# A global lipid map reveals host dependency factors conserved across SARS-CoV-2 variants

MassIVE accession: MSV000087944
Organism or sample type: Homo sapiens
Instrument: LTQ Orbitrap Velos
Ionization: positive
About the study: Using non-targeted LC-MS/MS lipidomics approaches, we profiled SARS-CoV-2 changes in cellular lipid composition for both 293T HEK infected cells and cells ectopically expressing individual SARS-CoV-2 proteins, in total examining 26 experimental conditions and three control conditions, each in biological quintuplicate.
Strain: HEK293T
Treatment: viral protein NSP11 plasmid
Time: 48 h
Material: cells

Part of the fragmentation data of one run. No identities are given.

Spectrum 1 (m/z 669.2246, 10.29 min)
strong (>30%): 282.2095 289.0177 312.3899 339.2822 340.8284 571.7036 584.2397 587.1037 609.3383 610.5251 611.4276 615.5781 650.9066
medium (5-30%): 337.3271 338.4171 363.2367 367.2367 384.0868 499.2206 536.5214 593.3613 600.8805

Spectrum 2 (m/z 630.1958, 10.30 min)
strong (>30%): 612.5415
medium (5-30%): 209.1258 223.0751 225.0740 240.2536 266.2556 271.2760 355.9908 362.4412 373.1599 393.3576 446.1635 447.0916 510.3867 527.3380 545.1191 548.3437 570.3896 571.2536 595.1453 611.3110 613.5328

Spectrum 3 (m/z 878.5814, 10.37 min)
strong (>30%): 527.3113 637.2213 693.2654 731.4380 748.8246 749.4594
medium (5-30%): 551.6622 577.6289 579.6032 605.5706 635.3302 675.4300 692.0812 694.0323 747.6196 787.5742 793.2997 804.6136 805.5148 843.6403
weak (<5%): 578.6665 796.2671

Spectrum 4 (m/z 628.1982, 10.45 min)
strong (>30%): 223.0234 355.0909 371.1247 510.3330 610.3934
medium (5-30%): 206.9995 256.1577 265.1560 281.1938 341.2726 397.1320 415.2195 444.9585 496.5095 546.5776 566.3164 567.6530 568.3888 570.0032 593.1328 598.4490 611.5259

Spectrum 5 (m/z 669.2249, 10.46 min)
strong (>30%): 338.3751 511.3871 587.2342 608.3606 609.3221 611.1293
medium (5-30%): 269.3214 314.1843 329.2837 391.4639 397.2866 445.4013 460.4923 531.4360 532.0452 567.3356 581.2906 584.3151 597.4348 602.0625 610.4434 652.4268

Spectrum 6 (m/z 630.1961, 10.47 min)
strong (>30%): 510.3279 611.9387 612.7297
medium (5-30%): 223.0673 264.1276 267.2926 334.9250 369.3399 371.2101 373.1409 377.4233 407.4669 416.2347 447.1417 489.8229 512.3481 548.1359 569.0140 570.2386 593.8199 595.2510 610.9742

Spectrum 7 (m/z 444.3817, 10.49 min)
strong (>30%): 386.3724 427.4148
medium (5-30%): 222.2803 249.2311 265.2642 269.2067 300.9165 303.3202 337.7013 338.6655 356.3264 357.8557 359.0813 362.9983 376.2052 378.4469 382.7625 385.2685 403.4841 425.7015 429.1728 444.3783

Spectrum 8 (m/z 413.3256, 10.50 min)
strong (>30%): 129.0687 191.2085 255.0723 267.3084 269.3394 324.3492
medium (5-30%): 131.0911 164.9214 249.2133 265.3071 279.3116 281.1800 297.3514 325.3176 331.2021 339.3206 345.1151 355.3226 371.3438 394.1824 396.2053 404.9364

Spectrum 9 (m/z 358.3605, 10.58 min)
strong (>30%): 339.3564 340.3460
medium (5-30%): 106.0715
weak (<5%): 88.1061 92.0559 130.1661 181.2261 287.2058 298.3513 313.3052 341.3323

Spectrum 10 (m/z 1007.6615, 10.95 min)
strong (>30%): 736.0568 925.5466
medium (5-30%): 630.7711 631.5492 661.5970 691.7244 701.4456 702.2636 741.6373 759.6805 837.9431 840.1803 881.9629 893.3703 915.6365 926.1902 933.4933 941.1069 946.7395 947.4890 963.3618 969.2920

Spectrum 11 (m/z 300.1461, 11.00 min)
strong (>30%): 300.1458
weak (<5%): 109.0005 140.9392 184.8733 185.0286 189.0258 215.2312 232.1043 240.9103 268.2656 269.2678 282.2801

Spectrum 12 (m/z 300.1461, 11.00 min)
strong (>30%): 282.2903 283.2962
medium (5-30%): 215.1356 240.8521 264.8013 269.2695
weak (<5%): 86.1120 106.0435 129.1005 151.0089 152.0671 199.1713 266.1738 273.2800

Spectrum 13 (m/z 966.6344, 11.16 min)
strong (>30%): 660.0988 766.3944 823.5457 841.6218 884.7819 893.5441 897.9682 922.4632 949.0157 949.7799
medium (5-30%): 605.1132 650.4153 683.0120 802.2292 821.5531 859.5180 875.3986 906.4631 909.0861 910.0985 923.6711 931.4854

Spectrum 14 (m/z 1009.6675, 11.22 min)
strong (>30%): 276.2995 782.3865 838.5615 840.9334 891.5687 895.7531 917.3242 927.0066 963.0614 980.2776 984.3853 991.8781 993.2012 1000.4678
medium (5-30%): 591.3693 646.3649 703.2717 887.3571 927.8314 931.2737 951.7654 990.9019

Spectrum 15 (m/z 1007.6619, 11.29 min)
strong (>30%): 924.5038 925.4495 951.4578
medium (5-30%): 701.2355 781.4240 819.9962 831.3604 837.6282 853.6030 875.2739 905.2670 922.0018 931.6183 939.5018 949.3328 972.7041 990.6082 994.0918
weak (<5%): 938.5771

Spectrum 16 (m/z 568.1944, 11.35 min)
strong (>30%): 371.0644 407.3455 483.1320 486.2956 486.9510 507.5373 519.0630 549.7377 550.6796 551.5836
medium (5-30%): 149.1320 240.2184 296.1969 311.3633 363.3109 368.4205 428.3452 452.1827 479.3069 508.4120 509.2724 510.3980

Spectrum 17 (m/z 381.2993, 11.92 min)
strong (>30%): 380.3512 381.3013
medium (5-30%): 381.3563
weak (<5%): 380.2902 380.3112 381.2383 381.2597

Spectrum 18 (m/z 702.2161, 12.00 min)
strong (>30%): 644.2767 685.5886
medium (5-30%): 229.2458 253.1780 309.2770 371.1599 429.1341 444.4503 445.2484 493.2558 503.2492 536.3930 586.5037 604.4778 617.0900 618.8773 627.3895 628.6365 642.5099 666.9353 670.5007 684.8307

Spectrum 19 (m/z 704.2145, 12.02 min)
strong (>30%): 266.0343 431.2884 447.3175 528.6172 622.3128 629.6151 643.8788 646.1230 685.0231 686.3546
medium (5-30%): 243.1925 282.1570 309.3857 355.1176 394.2664 409.2414 437.3025 442.1414 445.3639 446.0829 522.4791 661.3168

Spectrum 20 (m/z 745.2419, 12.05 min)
strong (>30%): 685.5156 686.5201
medium (5-30%): 561.4356 562.4536 603.2349 604.6342 660.3430 663.3486 684.7380 701.6736 710.5618 726.6609 727.6804
weak (<5%): 387.1387 588.3417 629.3037 630.2899 643.9242 664.2020 687.1966 709.8052 711.7034

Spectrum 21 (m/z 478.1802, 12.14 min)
strong (>30%): 371.2558 420.4294 459.4301
medium (5-30%): 193.0506 199.0953 239.1739 265.2861 281.2046 292.2506 305.2627 313.3091 332.2172 358.2961 380.6768 393.1952 417.3174 418.3359 421.6587 434.3789 460.3900 461.3451 469.5151

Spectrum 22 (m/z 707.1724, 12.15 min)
strong (>30%): 184.1222 566.6389 625.1743 639.2145 646.3857 689.5955
medium (5-30%): 177.2052 185.0575 297.2856 416.9940 419.2807 479.3428 563.0331 577.6126 584.8658 604.8431 617.8528 622.0193 633.4259 644.4760 661.5516 688.3510

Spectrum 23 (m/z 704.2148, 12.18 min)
strong (>30%): 184.1321 222.1739 253.1700 272.3194 371.9919 429.2038 446.8393 533.4495 569.3847 608.1368 622.0516 644.1622 678.3262 685.7756 686.5221 687.4504
medium (5-30%): 208.9216 223.1566 458.2537 504.1708 563.6755 623.6026

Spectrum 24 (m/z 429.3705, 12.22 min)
strong (>30%): 341.0556
medium (5-30%): 203.0604 319.0308 342.0431 345.1060 356.2544 358.9422 368.1745 369.2607 371.3316 393.1815 401.8848 411.3488
weak (<5%): 175.1261 197.0831 217.0875 223.1331 297.1743 344.1183 367.4284 372.3331 412.4548

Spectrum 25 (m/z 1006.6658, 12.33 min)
strong (>30%): 709.2924 765.3231 821.3947
medium (5-30%): 415.1983 543.3540 599.4311 652.1983 653.3348 691.2877 707.9797 708.6805 731.5057 747.4777 764.5658 765.9938 803.6244 819.8868 825.2214 843.4918 875.2181 876.5883 976.5501

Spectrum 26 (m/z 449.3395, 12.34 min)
strong (>30%): 267.2359 335.2897 389.1181 403.4291 431.3926 433.2527
medium (5-30%): 120.9728 234.8244 237.2657 245.2272 295.2541 306.2880 333.1542 350.4189 361.1578 364.0058 367.0972 378.8632 390.4618 391.2535 411.3226 440.0203

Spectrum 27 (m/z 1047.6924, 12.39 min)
strong (>30%): 500.4393 644.2256 691.5928 745.2383 782.8820 946.5811 965.3071 966.3848 1010.1945 1011.9244 1018.9524
medium (5-30%): 285.1003 643.2506 658.5520 807.3020 931.6001 971.5457 989.4612 1003.6179

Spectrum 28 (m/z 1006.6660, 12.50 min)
strong (>30%): 653.3211 709.3463 765.3101 820.7415 821.3646
medium (5-30%): 543.3585 599.4323 635.2231 675.5516 691.3842 707.0131 708.2415 731.5261 747.5088 763.2466 764.3733 802.8639 819.8043 822.1453 850.1252 877.1600 900.0404

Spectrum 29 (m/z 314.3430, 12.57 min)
strong (>30%): 296.3469
medium (5-30%): 140.0969 255.2716 258.1940 269.9484 297.2661
weak (<5%): 81.1099 82.0925 123.1347 125.1144 142.1481 199.9593 226.1164 253.3047 269.2419 272.3042

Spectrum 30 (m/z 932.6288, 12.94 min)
strong (>30%): 505.2880 633.6781 640.5792 845.7030 872.5882 880.6727 889.6994 891.4095 914.5483 932.6172
medium (5-30%): 414.2078 549.1225 562.4211 609.4211 648.4409 652.2661 689.0534 787.5522 800.5272 847.6425 893.4222 911.3842

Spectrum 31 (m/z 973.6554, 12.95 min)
strong (>30%): 555.3040 600.0173 606.7050 617.4166 633.6354 639.1918 669.6314 727.5077 852.9434 884.1872 888.7036 909.7815 914.2048 916.7464 936.9245 955.6124
medium (5-30%): 463.3633 575.4271 635.3513 677.3411 823.5437 956.8967

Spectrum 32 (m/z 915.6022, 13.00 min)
strong (>30%): 335.1566 582.2922 655.7395 795.7551 855.4263 857.6412 859.3682 880.1053 897.3126
medium (5-30%): 631.3779 799.3036 803.5375 828.7241 832.8098 856.8571 874.5005 885.5630 898.0093 899.0139
weak (<5%): 331.3574 732.5756

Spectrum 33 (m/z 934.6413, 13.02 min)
strong (>30%): 691.5256 693.1730 731.4138 748.8152 749.4919 852.4382 899.8137
medium (5-30%): 488.2095 527.2744 627.8563 637.4675 659.9399 758.8199 787.5967 792.9028 803.3218 832.5311 843.8054 853.1132 874.3262 876.3984 916.5475

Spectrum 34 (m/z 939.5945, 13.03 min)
strong (>30%): 661.4249
medium (5-30%): 631.3764 638.4546 639.5513 659.4088 660.4448
weak (<5%): 662.5568

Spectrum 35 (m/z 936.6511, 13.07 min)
strong (>30%): 637.5247 732.4728 749.6697 750.5231 751.5048 851.6518
medium (5-30%): 529.2478 638.5576 659.4747 660.4367 677.5087 694.7581 695.5851 733.5624 748.6101 806.6833 846.5566 854.6862 863.5499 894.7407 901.6712 921.8452

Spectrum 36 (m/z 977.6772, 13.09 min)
strong (>30%): 613.3475 629.2886 640.5671 647.5147 685.5104 713.0992 717.5043 819.8805 849.7149 876.0382 892.9802 941.6204 945.8113 947.5259 959.6296
medium (5-30%): 323.0244 467.3528 527.3745 699.6215 738.6954 895.8012 939.2819

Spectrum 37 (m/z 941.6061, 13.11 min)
strong (>30%): 661.4725 662.4955 663.4825
medium (5-30%): 631.4778 632.4708
weak (<5%): 633.4651 640.5121

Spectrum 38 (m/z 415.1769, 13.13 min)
strong (>30%): 107.0004 159.0326 219.0867 231.0720 249.0532 309.1346
medium (5-30%): 119.0793 149.0499 161.1101 171.0550 185.1566 189.1067 200.9927 213.1266 267.0967 397.3093 398.4672
weak (<5%): 173.1176 183.0565 187.1226 297.2255

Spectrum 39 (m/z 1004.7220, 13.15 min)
strong (>30%): 637.3104 686.5941 726.2377 731.6899 745.5296 820.3582 941.5249 942.3907 987.0313
medium (5-30%): 471.3326 475.1678 527.3441 581.2226 640.5198 768.8480 819.4756 878.0552 946.3921 954.5385 957.8663 974.6100 985.6932

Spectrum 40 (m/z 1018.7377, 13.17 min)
strong (>30%): 749.5846 955.6183 958.5685
medium (5-30%): 323.1168 548.4128 583.5331 639.6534 663.4778 677.4460 712.5713 724.3541 740.4612 757.9298 902.5505 926.3796 933.6476 951.0486 956.4518 961.7045 963.0253 974.0803 981.5382

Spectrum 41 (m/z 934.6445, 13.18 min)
strong (>30%): 693.2005 731.4775 749.3367
medium (5-30%): 527.4136 583.4009 637.2760 675.5145 692.0439 748.2460 787.5856 805.2191 843.6116 899.7009
weak (<5%): 581.0834 639.5008 803.9767 853.0601 860.1726 861.3712

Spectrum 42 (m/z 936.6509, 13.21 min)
strong (>30%): 750.1305 751.3564 901.8167
medium (5-30%): 527.2482 528.4114 529.3781 583.2343 637.4734 639.2839 677.4954 693.6423 694.5198 695.5377 732.4985 733.4202 749.0634 789.3550 806.2560 807.5563 863.3679
weak (<5%): 575.6357 641.8662

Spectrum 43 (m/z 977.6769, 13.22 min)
strong (>30%): 499.2439 655.3124 685.3050 716.5288 732.6016 805.6477 895.5608 917.6511
medium (5-30%): 415.3044 459.3932 603.5637 639.5240 694.3225 717.2151 727.3193 738.4850 759.5238 808.7983 890.4355 919.2445 923.9079 959.7916

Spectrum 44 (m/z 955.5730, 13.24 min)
strong (>30%): 899.4498
medium (5-30%): 663.4319 677.4412 843.5522
weak (<5%): 695.5302 900.1292 937.5195

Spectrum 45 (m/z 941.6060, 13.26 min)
strong (>30%): 661.4450 662.4178 663.4207
medium (5-30%): 632.4505
weak (<5%): 631.4719 633.4429

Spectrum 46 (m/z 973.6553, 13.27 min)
strong (>30%): 584.7830 837.5886 891.3051 913.4599 955.7938
medium (5-30%): 268.1640 411.1455 617.3898 658.4555 665.3381 713.6664 717.4387 731.1025 742.5953 743.7324 819.5157 889.1167 916.4363 917.6413 928.8055 941.3386 954.9745

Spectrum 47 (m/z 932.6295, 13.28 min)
strong (>30%): 787.5196 850.4550 872.7049 897.8533 900.3203
medium (5-30%): 453.3431 459.1469 525.4592 576.3459 581.1118 604.4760 635.3996 650.4454 689.8953 743.4941 747.6017 838.6129 841.5347 871.7864 875.2710 901.3894 914.3544

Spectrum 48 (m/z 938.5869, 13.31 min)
strong (>30%): 659.4013 660.4492 661.5164 662.5087
medium (5-30%): 630.4774 631.4788 637.4623 638.4857 896.7153 920.6141

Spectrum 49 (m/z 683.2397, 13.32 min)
strong (>30%): 441.3508 569.3873 577.7013 601.2850 615.1943 624.4702 639.1948 664.7610 665.6556 666.5566
medium (5-30%): 184.0966 417.2471 426.1960 472.5493 495.3010 595.4571 596.5218 611.7944 621.3942 622.5204 623.3317 625.2457

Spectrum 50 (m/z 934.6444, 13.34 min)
strong (>30%): 320.8611 514.2659 527.1354 693.5450 749.4424 902.4962
medium (5-30%): 326.1896 581.2266 633.8502 635.4310 673.9382 692.2681 721.8185 747.7874 789.5240 847.6113 849.2679 851.3644 852.6715 865.8374 899.6948 916.8646

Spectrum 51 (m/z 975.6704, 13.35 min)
strong (>30%): 695.0227 745.6257 807.9322 840.4916 857.0275 885.9817 891.4523 893.6274 917.6514
medium (5-30%): 641.0628 715.8452 723.5500 755.3292 842.0791 843.4816 872.3756 916.7955 922.7014 958.7797
weak (<5%): 517.2982 732.9608

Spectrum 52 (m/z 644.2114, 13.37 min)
strong (>30%): 355.0479 357.1024 373.2423 447.1133 595.2384 626.5766 627.5701
medium (5-30%): 224.1070 225.1269 353.2639 356.0200 371.2002 431.2804 446.3024 479.7787 546.3652 562.5230 567.3358 578.9919 594.4691 609.2599 625.7115

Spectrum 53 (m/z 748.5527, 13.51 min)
strong (>30%): 184.0303 476.2939 494.3601 504.3939 522.4268
medium (5-30%): 730.5278
weak (<5%): 393.4532 505.0031 574.4233 580.6612 607.5104 628.5839 666.4851 689.2424

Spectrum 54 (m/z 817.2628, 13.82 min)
strong (>30%): 433.2512 505.3153 799.6679 800.8243
medium (5-30%): 283.0216 335.1246 341.3942 415.3060 463.3191 486.7753 487.4088 535.4127 557.6456 631.5841 632.7352 675.6920 685.4704 692.0140 735.6753 737.3475 787.7837 798.7617

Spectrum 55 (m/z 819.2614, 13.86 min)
strong (>30%): 433.2809 434.3551 800.5974 801.6398
medium (5-30%): 184.0973 416.0685 455.3988 459.2745 481.2728 482.9008 505.2867 506.2029 551.5018 633.7781 737.2664 757.1057 759.5969 784.5775 785.7000 789.2941 802.7450 804.0322

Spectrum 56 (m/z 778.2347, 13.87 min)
strong (>30%): 371.1469 505.2208 742.9938
medium (5-30%): 184.0650 281.0166 313.3342 355.1131 356.1496 357.2139 372.0612 373.0884 385.4292 429.1652 431.1460 445.1848 447.2354 503.1016 504.2393 519.8360 521.1398 741.6028 760.7278

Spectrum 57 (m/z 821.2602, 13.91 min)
strong (>30%): 339.3443 385.2366 481.3552 736.1979 761.5707 802.6323 803.6393
medium (5-30%): 457.3112 458.2482 483.2490 484.4329 521.6118 547.4630 549.4568 575.7471 662.3316 706.6374 739.4628 760.5831 762.5895 763.4473 777.5205

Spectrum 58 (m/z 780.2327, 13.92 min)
strong (>30%): 283.0137 373.0505 505.1652 507.1770 743.4658 744.4900 745.2103
medium (5-30%): 281.1899 282.1230 349.2141 374.1463 430.1650 431.2217 447.1481 448.2051 449.2214 506.2366 698.2958 721.5475 761.6697 762.6122 763.5623

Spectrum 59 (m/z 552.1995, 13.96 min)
strong (>30%): 535.3596
medium (5-30%): 123.0634 236.0840 239.2918 254.1461 267.2475 311.3356 330.2156 380.4688 445.3183 450.2768 462.4307 492.4345 496.3656 505.9795 517.3808 533.6731 534.5154
weak (<5%): 195.1811 422.1323 423.2202 449.4175

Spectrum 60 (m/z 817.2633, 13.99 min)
strong (>30%): 433.2686 505.3395 799.5226
medium (5-30%): 282.9711 325.1502 415.3441 439.6734 465.3881 487.2415 731.8470 736.3190 757.5688 781.5780 798.5640 800.4567
weak (<5%): 480.2834 631.6210 632.8113 709.5410 735.4995 772.8414 784.0031
